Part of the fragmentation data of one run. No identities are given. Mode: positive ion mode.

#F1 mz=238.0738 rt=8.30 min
dominant (above 33% of base peak): [81.0704; 93.0703; 95.0859; 123.1170; 133.1012; 151.1117; 219.1742]
intermediate (8-33%): [67.0549; 69.0706; 71.0498; 83.0497; 99.0808; 105.0704; 107.0858; 109.0650; 109.1015; 113.0600; 119.0857; 121.1014; 135.1167; 145.1015; 147.1169; 149.1329; 159.1167; 161.1321; 177.0548; 191.1794; 201.1638]

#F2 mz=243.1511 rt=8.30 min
dominant (above 33% of base peak): [71.0498; 83.0860; 85.0290; 98.9757; 116.9861; 121.1014; 134.9963; 158.9964; 177.0071; 219.0175; 241.0852]
intermediate (8-33%): [55.0550; 56.9655; 69.0341; 81.0706; 83.0497; 86.0970; 93.0701; 97.1015; 107.0859; 125.0964; 130.9387; 131.0014; 149.0122; 161.0957; 201.0540; 203.0225; 237.0284]

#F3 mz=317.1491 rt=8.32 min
dominant (above 33% of base peak): [302.0417]
intermediate (8-33%): [153.0179; 173.0419; 274.0465; 285.0392; 303.0453]
minor (below 8%): [85.0289; 86.0969; 139.0384; 147.0444; 257.0446; 259.1079; 286.0427; 301.1178]

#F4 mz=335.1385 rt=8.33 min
dominant (above 33% of base peak): [69.0705; 85.0289; 120.0809; 130.0499; 150.0549; 186.0913; 188.0704; 301.1174; 303.0497]
intermediate (8-33%): [71.0497; 84.0450; 97.0651; 140.0703; 159.0913; 166.0502; 166.0862; 171.0672; 180.0723; 218.1175; 228.1013; 232.0959; 246.1118; 259.1075; 268.0548; 271.1069; 272.1858; 285.1003; 305.0803]

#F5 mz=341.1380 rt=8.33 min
dominant (above 33% of base peak): [91.0547; 96.0812; 114.0916; 137.0598; 151.0390; 175.0753; 177.0547; 209.1648; 227.1753; 322.2488; 325.1620]
intermediate (8-33%): [85.0289; 107.0496; 113.1074; 122.0603; 140.0707; 145.0286; 147.0441; 161.0597; 187.0753; 204.0646; 210.1683; 251.1067; 259.1073; 279.1019; 299.1451; 317.0649; 323.2526]

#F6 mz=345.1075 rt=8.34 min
dominant (above 33% of base peak): [71.0498; 85.0290; 140.0705; 204.0654; 303.0497; 343.1720]
intermediate (8-33%): [83.0497; 86.0970; 97.0289; 98.9758; 122.0602; 137.0598; 151.0389; 172.0394; 201.0070; 205.0685; 206.0808; 219.0178; 287.0545; 304.0532; 325.1621]
minor (below 8%): [69.0342; 161.0123; 170.9964; 181.0497; 237.0279; 340.9949; 343.1280]

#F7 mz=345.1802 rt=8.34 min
dominant (above 33% of base peak): [71.0498; 85.0289; 204.0653; 303.0495; 343.1717]
intermediate (8-33%): [83.0497; 86.0970; 97.0287; 98.9758; 122.0602; 140.0705; 151.0390; 161.0120; 172.0389; 181.0490; 205.0688; 206.0812; 219.0175; 237.0281; 287.0546; 304.0531; 325.1615; 345.1850]
minor (below 8%): [69.0341; 137.0597; 158.9966; 173.0121; 177.0065]

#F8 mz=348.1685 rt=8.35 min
dominant (above 33% of base peak): [114.0916]
intermediate (8-33%): [209.1648; 228.1593; 322.2484]
minor (below 8%): [69.0705; 71.0498; 81.0341; 85.0290; 96.0812; 99.0445; 113.1076; 115.0759; 115.0949; 132.1020; 177.0545; 191.0816; 210.1686; 226.1915; 227.1754; 229.1629; 245.1855; 303.0497; 323.2537; 339.2755; 340.2568; 341.2408]

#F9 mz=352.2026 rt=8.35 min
dominant (above 33% of base peak): [85.0289; 114.0916; 115.0948; 127.0392; 147.0440; 177.0546]
intermediate (8-33%): [69.0343; 69.0703; 70.0656; 86.0967; 91.0546; 97.0286; 99.0441; 105.0185; 105.0699; 109.0285; 122.0600; 137.0595; 140.0701; 150.0550; 161.0956; 191.0378; 191.0702; 191.1063; 219.0174; 223.0055; 269.1888; 272.0649]

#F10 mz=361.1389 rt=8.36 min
dominant (above 33% of base peak): [114.0916]
intermediate (8-33%): [69.0705; 70.0658; 81.0338; 85.0290; 86.0969; 96.0811; 97.0289; 122.0602; 127.0393; 140.0705; 186.0217; 201.1221; 212.0527; 214.0162; 228.1592; 295.2000; 299.1058; 341.2420; 351.7422; 359.1669]
minor (below 8%): [115.0950; 120.0809; 132.1019; 209.1645; 227.1748; 253.0994; 341.1568]

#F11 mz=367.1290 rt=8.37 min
dominant (above 33% of base peak): [145.0284; 151.0389; 177.0545; 203.0524]
intermediate (8-33%): [69.0340; 70.0657; 71.0498; 85.0291; 86.0968; 91.0547; 97.0288; 127.0390; 133.0284; 136.0757; 137.0595; 147.0444; 161.0961; 185.0413; 190.0972; 205.0837; 207.0656; 207.0989; 287.0544; 303.0495; 303.1850; 305.1133; 365.1055; 365.1566]

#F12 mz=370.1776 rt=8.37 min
dominant (above 33% of base peak): [86.0969; 145.0285; 177.0546; 207.0988; 217.0495; 353.1379]
intermediate (8-33%): [70.0658; 85.0288; 91.0545; 105.0338; 120.0810; 127.0390; 133.1013; 137.0596; 137.0956; 147.0443; 149.0595; 161.0599; 161.0959; 166.0499; 167.0700; 175.0388; 178.0581; 187.0748; 201.0549; 203.0521; 207.0658; 325.1419]

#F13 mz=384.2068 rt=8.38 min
dominant (above 33% of base peak): [137.0598; 151.0390]
intermediate (8-33%): [91.0548; 201.0544]
minor (below 8%): [70.0656; 71.0496; 72.0812; 81.0339; 81.0703; 84.0811; 85.0289; 86.0968; 97.0287; 109.0651; 109.1015; 114.0913; 127.0388; 137.0963; 147.0442; 152.0424; 167.0700; 175.0756; 177.0545; 251.1071; 279.1024; 296.1044; 310.1207; 329.1392]

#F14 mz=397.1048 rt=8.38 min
dominant (above 33% of base peak): [153.0181; 181.0493; 355.0807]
intermediate (8-33%): [71.0498; 85.0289; 121.1014; 137.0595; 147.0438; 175.0752; 182.0523; 238.0530; 255.0649; 273.0752; 273.1113; 327.0781; 381.0967; 395.1668]
minor (below 8%): [81.0337; 109.0285; 127.0391; 149.0957; 161.0594; 202.1587; 213.0909; 219.0171; 237.0274; 243.1011; 287.0533]

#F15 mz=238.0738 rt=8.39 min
dominant (above 33% of base peak): [81.0704; 93.0703; 123.1170; 133.1012; 151.1117; 219.1742]
intermediate (8-33%): [67.0549; 69.0705; 71.0497; 83.0497; 91.0546; 94.0737; 95.0860; 99.0808; 105.0701; 107.0858; 109.1014; 113.0600; 119.0856; 121.1014; 135.1170; 145.1011; 147.1169; 149.1325; 159.1171; 161.1326; 191.1797; 201.1639]

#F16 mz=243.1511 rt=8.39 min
dominant (above 33% of base peak): [98.9758; 116.9861; 121.1014; 134.9964; 158.9966; 177.0069; 241.0853]
intermediate (8-33%): [55.0548; 56.9653; 69.0339; 71.0496; 81.0704; 83.0861; 85.0290; 86.0970; 93.0373; 93.0704; 107.0857; 112.9912; 122.1045; 130.9387; 131.0016; 149.0118; 149.0963; 160.9756; 195.0802; 219.0178; 237.0281]

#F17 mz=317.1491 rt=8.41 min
dominant (above 33% of base peak): [302.0416]
intermediate (8-33%): [86.0969; 153.0179; 173.0418; 274.0462; 285.0388; 303.0455]
minor (below 8%): [71.0498; 85.0288; 139.0389; 147.0438; 157.1337; 188.0702; 229.0485; 257.0432; 259.1064; 261.0752; 286.0427; 287.0555; 301.1177]

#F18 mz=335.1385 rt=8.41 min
dominant (above 33% of base peak): [69.0705; 85.0289; 120.0809; 130.0500; 188.0706; 271.1691; 301.1176; 303.0494]
intermediate (8-33%): [71.0498; 86.0970; 93.0702; 97.0287; 105.0700; 109.1014; 119.0857; 133.1013; 137.0961; 146.0597; 150.0553; 153.0908; 159.0916; 166.0862; 171.0669; 180.0724; 186.0916; 259.1075; 304.0520; 305.0808]

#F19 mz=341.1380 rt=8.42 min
dominant (above 33% of base peak): [91.0547; 96.0812; 114.0916; 137.0596; 151.0390; 177.0545; 187.0754; 209.1647; 227.1754; 322.2486]
intermediate (8-33%): [70.0657; 81.0341; 85.0289; 107.0495; 113.1076; 147.0440; 161.0598; 167.0700; 175.0753; 178.0586; 204.0650; 210.1680; 250.1081; 251.1067; 281.1172; 291.1012; 323.2527; 325.1624]

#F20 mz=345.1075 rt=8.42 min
dominant (above 33% of base peak): [71.0498; 85.0289; 204.0654; 303.0497]
intermediate (8-33%): [69.0342; 83.0497; 86.0969; 97.0288; 98.9757; 122.0603; 129.0546; 137.0597; 140.0706; 151.0390; 219.0174; 304.0527; 343.1714]
minor (below 8%): [116.9859; 135.0802; 143.0014; 158.9962; 161.0121; 169.1222; 172.0398; 205.0692; 237.0280; 255.1742; 340.9936]

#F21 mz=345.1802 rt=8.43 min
dominant (above 33% of base peak): [71.0498; 85.0289; 204.0653; 303.0495]
intermediate (8-33%): [83.0496; 86.0970; 97.0287; 98.9757; 122.0603; 135.0806; 137.0598; 140.0706; 151.0390; 161.0120; 205.0685; 219.0177; 255.1739; 304.0529; 343.1727]
minor (below 8%): [69.0342; 129.0549; 143.0014; 158.9964; 170.9964; 172.0396; 181.0500; 206.0818; 340.9950]

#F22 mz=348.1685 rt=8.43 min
dominant (above 33% of base peak): [114.0916]
intermediate (8-33%): [173.0421; 177.0546; 199.0368; 209.1648; 228.1593; 322.2487]
minor (below 8%): [69.0706; 81.0340; 85.0289; 96.0813; 115.0950; 132.1019; 145.0279; 155.0312; 158.9963; 187.0799; 191.0817; 193.1223; 226.1908; 227.1757; 228.0571; 243.0884; 255.1738; 259.1020; 324.1149; 339.2762; 340.2584]

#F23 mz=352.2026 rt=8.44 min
dominant (above 33% of base peak): [248.1393]
intermediate (8-33%): [71.0498; 85.0289; 86.0357; 114.0915; 127.0390; 137.0594; 147.0439; 167.0704; 177.0546; 191.0702; 249.1426; 259.1322; 289.0858; 317.0645; 321.1111]
minor (below 8%): [81.0339; 86.0967; 97.0290; 98.9755; 102.0914; 109.0284; 115.0946; 122.0601; 158.9962; 161.0595; 161.0961; 261.0914]

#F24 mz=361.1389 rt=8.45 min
dominant (above 33% of base peak): [81.0341; 86.0969; 114.0916; 161.0595; 359.1674]
intermediate (8-33%): [69.0705; 70.0658; 85.0289; 97.0289; 98.9757; 109.0285; 120.0812; 122.0603; 127.0390; 135.0805; 137.0593; 140.0706; 163.0754; 177.0072; 177.0547; 186.0218; 201.0067; 212.0534; 219.0176; 237.0278; 279.0389; 295.2010; 299.1053]

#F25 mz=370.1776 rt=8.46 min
dominant (above 33% of base peak): [86.0970; 167.0704; 177.0546; 187.0755; 207.0990; 217.0494]
intermediate (8-33%): [69.0342; 70.0658; 85.0289; 120.0810; 127.0391; 137.0599; 145.0285; 147.0442; 161.0595; 161.0964; 166.0499; 175.0396; 175.0752; 178.0583; 191.0702; 203.0524; 207.0655; 281.1177; 309.1103; 325.1425; 349.0305; 353.1396]

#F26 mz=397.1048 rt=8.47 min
dominant (above 33% of base peak): [181.0495; 259.0812; 355.0808]
intermediate (8-33%): [85.0290; 137.0597; 153.0184; 175.0751; 202.0599; 213.0906; 243.1008; 255.0652; 273.1121; 287.0551; 381.0967; 395.1667]
minor (below 8%): [71.0499; 109.0286; 114.0915; 127.0389; 147.0441; 149.0208; 151.0756; 177.0546; 182.0524; 228.0625; 238.0529; 273.0761; 354.1470]

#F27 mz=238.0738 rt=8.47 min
dominant (above 33% of base peak): [81.0704; 93.0703; 95.0860; 107.0858; 123.1170; 133.1012; 151.1118; 219.1739]
intermediate (8-33%): [59.0499; 67.0549; 69.0705; 71.0498; 83.0497; 99.0809; 105.0702; 109.1014; 113.0599; 119.0858; 121.1013; 135.1169; 145.1017; 147.1170; 156.1385; 158.9968; 159.1170; 201.1636; 213.9228; 236.1705]

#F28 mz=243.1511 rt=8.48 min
dominant (above 33% of base peak): [85.0289; 86.0968; 98.9757; 116.9862; 121.1014; 134.9962; 158.9967; 177.0070; 219.0170; 237.0283; 241.0856]
intermediate (8-33%): [55.0549; 56.9654; 81.0704; 83.0496; 83.0860; 93.0371; 93.0704; 95.0857; 97.0287; 107.0857; 109.1012; 130.9388; 131.0018; 133.1015; 149.0119; 161.0958; 163.0777]

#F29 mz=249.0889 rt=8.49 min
dominant (above 33% of base peak): [98.9846]
intermediate (8-33%): [85.0289; 177.0547; 187.0755]
minor (below 8%): [69.0342; 81.0341; 83.0496; 87.0082; 97.0288; 97.0651; 99.0445; 107.0494; 109.0285; 109.1015; 116.9862; 120.0808; 127.0391; 131.0858; 135.0439; 137.0594; 145.0281; 159.0806; 161.0963; 189.0911; 202.0867; 205.0496; 205.0864; 231.1019]

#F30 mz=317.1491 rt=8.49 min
dominant (above 33% of base peak): [71.0498; 85.0289; 287.0545; 302.0416]
intermediate (8-33%): [83.0497; 97.0288; 98.9757; 188.0708; 257.0443; 285.0387; 288.0582]
minor (below 8%): [57.0342; 73.0291; 86.0968; 110.9755; 128.9863; 129.0551; 130.0652; 143.0012; 152.9858; 158.9966; 170.9962; 185.0125; 189.0072; 201.0063; 203.0227; 274.0457; 303.0449]

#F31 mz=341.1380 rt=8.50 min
dominant (above 33% of base peak): [114.0915; 137.0597; 151.0389; 161.0598; 175.0753; 177.0545; 209.1647; 322.2492]
intermediate (8-33%): [70.0657; 81.0341; 85.0290; 91.0547; 96.0811; 107.0494; 145.0283; 147.0440; 167.0703; 178.0585; 182.0812; 187.0752; 204.0653; 227.1755; 251.1066; 265.0856; 271.0601; 281.1161; 309.1117; 325.1621]

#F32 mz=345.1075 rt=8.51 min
dominant (above 33% of base peak): [204.0655]
intermediate (8-33%): [122.0602; 140.0706; 172.0392; 205.0689; 206.0816; 303.0498]
minor (below 8%): [69.0706; 71.0497; 83.0497; 85.0290; 86.0970; 94.0655; 97.0287; 108.0809; 135.0802; 137.0597; 141.0746; 146.0600; 151.0390; 163.0755; 173.0428; 174.0544; 181.0494; 207.0844; 304.0532; 325.1622; 343.1726]

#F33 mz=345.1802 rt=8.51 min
dominant (above 33% of base peak): [204.0655]
intermediate (8-33%): [122.0602; 140.0706; 172.0392; 205.0690; 206.0815; 303.0496]
minor (below 8%): [69.0340; 69.0704; 71.0498; 85.0289; 86.0971; 94.0657; 97.0289; 108.0809; 112.0759; 123.0635; 137.0598; 141.0739; 146.0600; 151.0387; 158.9965; 163.0751; 173.0430; 174.0549; 190.0500; 304.0528; 343.1713]

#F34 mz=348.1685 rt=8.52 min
dominant (above 33% of base peak): [114.0916]
intermediate (8-33%): [173.0422; 177.0546; 199.0367; 203.0524; 209.1646; 228.1595; 243.0888; 322.2485]
minor (below 8%): [69.0705; 81.0341; 85.0289; 96.0811; 115.0951; 132.1021; 136.0756; 137.0596; 147.0441; 158.9959; 187.0803; 193.1220; 204.0655; 205.0686; 227.1761; 271.1079; 293.0542; 324.1145; 340.2564]

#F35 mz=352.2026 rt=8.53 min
dominant (above 33% of base peak): [248.1393]
intermediate (8-33%): [85.0290; 137.0600; 147.0439; 177.0542; 249.1426; 259.1325]
minor (below 8%): [69.0339; 70.0655; 71.0496; 86.0356; 86.0969; 97.0287; 98.9755; 105.0338; 107.0858; 109.0286; 114.0917; 127.0391; 161.0594; 167.0703; 191.0384; 191.0697; 289.0862; 317.0654; 319.0963; 321.1119; 325.0698]

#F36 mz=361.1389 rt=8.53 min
dominant (above 33% of base peak): [70.0658; 81.0339; 85.0290; 86.0969; 114.0915; 131.0490; 137.0598; 140.0707; 161.0594; 163.0750; 186.0221; 201.1237; 219.0177; 359.1678]
intermediate (8-33%): [69.0340; 69.0703; 97.0286; 98.9755; 109.0285; 122.0601; 133.0647; 135.0803; 169.0258; 189.0906; 204.0658; 229.1216; 253.1010; 299.1064]

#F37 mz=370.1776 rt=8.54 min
dominant (above 33% of base peak): [86.0970; 137.0597; 147.0440; 151.0391; 161.0598; 167.0701; 175.0389; 177.0545; 187.0751; 203.0524; 207.0654; 207.0976; 217.0494; 327.1418; 347.0334; 349.0292]
intermediate (8-33%): [70.0658; 85.0290; 127.0391; 137.0960; 145.0278; 152.0423; 161.0961; 165.0913; 166.0496; 175.0750; 331.0392; 353.1393]

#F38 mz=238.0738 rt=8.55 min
dominant (above 33% of base peak): [71.0498; 81.0704; 83.0497; 93.0703; 95.0859; 107.0859; 109.1015; 121.1014; 123.1170; 133.1011; 151.1117; 219.1741]
intermediate (8-33%): [67.0550; 69.0705; 97.0654; 99.0807; 105.0703; 109.0650; 113.0600; 119.0859; 125.0960; 135.1169; 137.0960; 145.1011; 147.1164; 159.1169; 213.9227; 236.1721]

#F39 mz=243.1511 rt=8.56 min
dominant (above 33% of base peak): [98.9757; 116.9861; 121.1014; 134.9966; 158.9963; 163.0784; 177.0069; 241.0853]
intermediate (8-33%): [56.9655; 69.0705; 81.0704; 83.0860; 85.0290; 86.0969; 93.0371; 93.0704; 95.0860; 97.0287; 123.1170; 130.9388; 131.0015; 135.1166; 137.0956; 146.9965; 149.0120; 215.0695; 219.0174; 237.0282]

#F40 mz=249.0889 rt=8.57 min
dominant (above 33% of base peak): [98.9845]
intermediate (8-33%): [85.0289; 177.0546]
minor (below 8%): [69.0341; 81.0339; 83.0494; 87.0082; 97.0289; 97.0651; 99.0444; 105.0704; 107.0495; 116.9862; 119.0855; 120.0811; 127.0389; 131.0855; 135.0441; 145.0283; 145.0648; 145.1011; 159.0804; 187.0752; 187.1116; 189.0910; 202.0860; 205.0494; 226.9547]

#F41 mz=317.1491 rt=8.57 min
dominant (above 33% of base peak): [71.0498; 85.0289; 287.0548]
intermediate (8-33%): [83.0497; 97.0289; 98.9757; 188.0706; 257.0442; 285.0392; 288.0582; 302.0418]
minor (below 8%): [73.0291; 86.0971; 110.9753; 111.0443; 116.9862; 128.9859; 129.0548; 143.0016; 152.9859; 158.9964; 161.0120; 170.9964; 185.0120; 189.0072; 201.0067; 230.0335; 303.0460]

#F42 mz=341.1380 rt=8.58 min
dominant (above 33% of base peak): [114.0916; 137.0597; 151.0389; 161.0596; 177.0545]
intermediate (8-33%): [69.0341; 71.0497; 81.0340; 85.0289; 86.0968; 91.0547; 96.0811; 136.0757; 145.0286; 147.0443; 163.0756; 175.0753; 178.0589; 187.0756; 209.1652; 227.1753; 251.1070; 265.0856; 279.0995; 291.1023; 307.0952; 309.1118; 322.2492]

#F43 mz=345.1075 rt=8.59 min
dominant (above 33% of base peak): [140.0705; 204.0654]
intermediate (8-33%): [85.0289; 122.0602; 137.0597; 172.0391; 205.0688; 206.0813; 303.0498]
minor (below 8%): [69.0703; 71.0497; 83.0495; 86.0969; 97.0286; 112.0759; 133.0284; 135.0804; 141.0753; 146.0596; 147.0436; 151.0390; 163.0751; 174.0550; 181.0498; 237.0281; 325.1621; 329.1125; 343.1718]

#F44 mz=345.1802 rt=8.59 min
dominant (above 33% of base peak): [204.0655]
intermediate (8-33%): [122.0602; 137.0598; 140.0706; 172.0391; 205.0689; 206.0817; 303.0496]
minor (below 8%): [69.0340; 69.0706; 71.0498; 72.0813; 85.0290; 86.0969; 94.0655; 97.0287; 109.1014; 135.0804; 146.0601; 147.0442; 149.0598; 151.0389; 163.0756; 174.0547; 181.0496; 219.0172; 329.1114; 343.1730]

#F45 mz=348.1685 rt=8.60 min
dominant (above 33% of base peak): [114.0916]
intermediate (8-33%): [136.0757; 147.0440; 173.0423; 177.0545; 203.0526; 209.1652; 228.1597; 322.2482]
minor (below 8%): [69.0705; 70.0658; 85.0290; 96.0813; 115.0949; 132.1022; 137.0595; 169.0260; 185.0417; 191.0817; 199.0370; 204.0667; 205.0684; 206.0828; 226.1907; 227.1751; 243.0892; 271.1085; 281.2227]

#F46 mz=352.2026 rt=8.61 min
dominant (above 33% of base peak): [248.1392]
intermediate (8-33%): [70.0657; 86.0354; 147.0440; 249.1425; 255.0650]
minor (below 8%): [60.0562; 71.0497; 72.0813; 81.0702; 85.0289; 86.0967; 97.0287; 105.0338; 109.0286; 114.0915; 122.0598; 127.0391; 137.0596; 161.0595; 167.0699; 177.0545; 191.0698; 259.1317; 281.2218; 282.2256; 317.0654; 319.0961]

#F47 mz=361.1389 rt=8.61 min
dominant (above 33% of base peak): [81.0341; 86.0969; 114.0916; 137.0597; 140.0702; 163.0753; 201.1237]
intermediate (8-33%): [69.0340; 69.0704; 70.0656; 81.0703; 85.0287; 89.0600; 97.0286; 109.0284; 122.0602; 127.0390; 131.0490; 133.0645; 161.0593; 169.0256; 186.0219; 188.0710; 219.0181; 229.1217; 237.0275; 299.1029; 359.1674]

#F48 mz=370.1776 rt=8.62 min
dominant (above 33% of base peak): [137.0597; 147.0439; 167.0702; 177.0545; 207.0652; 349.0290]
intermediate (8-33%): [69.0339; 70.0657; 85.0289; 86.0968; 89.0602; 107.0492; 127.0391; 137.0959; 145.0282; 149.0598; 151.0392; 161.0602; 161.0954; 165.0907; 175.0392; 175.0752; 187.0752; 203.0530; 217.0492; 327.1405; 347.0351; 353.1381]

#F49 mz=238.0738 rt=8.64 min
dominant (above 33% of base peak): [69.0706; 71.0498; 81.0704; 83.0497; 93.0704; 95.0860; 107.0859; 109.1014; 121.1014; 123.1170; 133.1012; 135.1168; 151.1119; 159.1170; 219.1743]
intermediate (8-33%): [55.0550; 97.0652; 98.9756; 105.0702; 119.0857; 127.1117; 139.1116; 145.1013; 147.1168; 158.9965; 213.9225; 219.1012; 236.1479]

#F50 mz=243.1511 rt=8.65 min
dominant (above 33% of base peak): [98.9757; 116.9861; 121.1013; 134.9965; 158.9964; 177.0070; 241.0854]
intermediate (8-33%): [56.9654; 69.0706; 81.0704; 83.0861; 85.0290; 86.0970; 93.0372; 93.0704; 95.0861; 107.0857; 123.1171; 130.9386; 131.0018; 133.1015; 137.0961; 149.0121; 159.0917; 163.0779; 201.0547; 219.0175; 237.0287]

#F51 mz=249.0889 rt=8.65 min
dominant (above 33% of base peak): [98.9845]
intermediate (8-33%): [69.0341; 81.0340; 85.0290; 177.0546; 187.1116]
minor (below 8%): [67.0549; 83.0497; 87.0082; 93.0702; 97.0287; 99.0444; 105.0701; 106.0290; 109.0286; 109.1015; 121.0649; 127.0390; 133.1009; 145.0282; 145.1012; 159.0804; 159.1166; 173.0961; 187.0752; 189.0912; 202.0865; 226.9534]

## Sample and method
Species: Glycine max
Acquired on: Q Exactive
Method: positive ion mode, Q Exactive, MS2
Dataset: Glycine max (soybean)-MS2
Accession: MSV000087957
